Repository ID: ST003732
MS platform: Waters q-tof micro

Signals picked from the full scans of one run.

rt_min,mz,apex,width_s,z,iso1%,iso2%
0.55,132.078,6.7e3,1,-,-,-
0.55,258.111,6.1e3,2,-,-,-
0.55,118.087,5.5e3,3,-,-,-
0.55,261.088,2.3e3,2,-,-,-
0.56,232.155,5.5e3,2,-,-,-
0.56,122.072,6.8e3,2,-,-,-
0.56,162.113,2.5e3,4,-,-,-
0.56,241.155,2.4e3,3,-,-,-
0.56,280.093,2.3e3,2,-,-,-
0.56,164.128,1.5e3,1,-,-,-
0.56,144.048,2.5e3,2,-,-,-
0.56,146.118,2.3e3,2,-,-,-
0.56,296.068,1.9e3,2,-,-,-
0.56,131.118,1.9e3,3,-,-,-
0.56,265.110,1.4e3,2,-,-,-
0.57,187.097,2.3e3,3,-,-,-
0.57,283.176,2.0e3,3,-,-,-
0.57,277.105,3.8e3,2,1,9,-
0.57,261.131,3.3e3,2,-,-,-
0.57,217.104,1.9e3,2,-,-,-
0.57,116.071,5.6e3,3,1,12,-
0.57,239.149,2.5e3,3,1,18,-
0.57,133.086,2.1e3,3,-,-,-
0.57,170.080,2.0e3,2,-,-,-
0.57,260.185,2.0e3,2,1,19,-
0.58,202.180,3.6e3,2,1,15,-
0.58,152.070,2.5e3,2,1,12,-
0.58,321.132,1.9e3,2,-,-,-
0.58,298.096,1.4e3,2,-,-,-
0.58,132.103,1.4e3,4,-,-,-
0.58,441.332,1.6e3,2,-,-,-
0.59,130.087,1.7e3,2,-,-,-
0.60,585.376,3.2e3,2,1,29,-
0.61,120.081,3.5e3,5,-,-,-
0.61,362.760,2.2e3,4,2,54,-
0.62,243.183,6.0e3,4,2,30,-
0.62,302.197,5.1e3,3,1,15,-
0.62,193.137,2.7e3,4,2,29,-
0.62,193.140,3.3e3,4,2,24,-
0.63,186.223,5.7e3,3,1,14,-
0.63,102.092,1.7e3,3,-,-,-
0.65,228.197,2.1e3,3,-,-,-
0.65,250.179,3.7e3,3,1,20,-
0.65,175.149,1.6e3,2,-,-,-
0.68,416.219,1.4e3,4,-,-,-
0.68,460.267,1.5e3,3,1,45,-
0.69,119.086,1.6e3,3,-,-,-
0.69,415.211,4.2e3,2,-,-,-
0.70,471.306,3.1e3,2,-,-,-
0.70,599.390,1.6e3,3,1,47,-
0.70,504.346,1.4e3,3,-,-,-
0.72,768.535,1.9e3,5,1,38,-
0.74,240.233,2.2e3,3,1,18,-
0.76,280.136,2.4e3,2,-,-,-
0.78,200.238,2.6e3,3,1,18,-
0.79,452.322,1.1e4,3,1,22,-
0.79,435.296,6.7e3,3,1,21,5
0.79,457.279,1.9e3,2,1,18,-
0.79,480.353,1.7e3,2,-,-,-
0.80,317.197,6.7e3,4,1,21,-
0.80,505.221,3.6e3,3,-,-,-
0.80,550.281,2.0e3,4,1,37,-
0.82,441.788,1.9e3,2,2,66,-
0.84,214.253,8.4e3,3,1,21,-
0.84,526.361,4.6e3,5,2,66,-
0.85,468.385,1.5e3,2,-,-,-
0.85,699.376,1.5e3,2,-,-,-
0.85,691.256,1.2e4,3,1,34,15
0.85,653.301,6.0e3,3,1,35,9
0.85,675.282,3.4e3,3,1,31,-
0.85,699.358,2.3e3,3,1,23,-
0.85,274.274,2.1e3,2,-,-,-
0.85,697.336,1.9e3,2,-,-,-
0.85,468.399,1.8e3,1,-,-,-
0.85,230.250,1.7e3,3,-,-,-
0.86,711.352,3.4e3,4,-,-,-
0.86,512.414,1.8e3,3,1,32,-
0.86,351.243,1.5e3,3,-,-,-
0.86,698.356,6.4e3,4,-,-,-
0.87,526.857,1.8e3,2,-,-,-
0.87,468.391,1.4e3,2,1,37,-
0.88,372.311,2.5e3,3,1,26,-
0.91,301.142,5.4e3,4,1,17,-
0.91,398.327,7.5e3,4,1,33,-
0.92,692.276,1.4e3,3,-,-,-
0.93,448.342,2.7e3,3,1,36,-
0.94,534.285,2.5e3,3,1,39,-
0.94,489.228,7.1e3,3,1,37,7
0.94,369.168,1.6e3,2,-,-,-
0.95,474.356,1.5e3,3,-,-,-
0.96,228.269,6.4e3,3,1,15,-
0.97,494.323,1.7e3,4,-,-,-
0.97,424.343,2.9e3,5,-,-,-
0.98,332.332,9.9e3,3,1,21,-
1.01,520.339,1.6e3,3,-,-,-
1.03,185.117,2.8e3,3,1,10,-
1.03,338.342,1.4e3,4,-,-,-
1.05,288.290,2.3e3,3,-,-,-
1.07,338.344,1.6e3,2,-,-,-
1.08,338.339,1.4e3,3,-,-,-
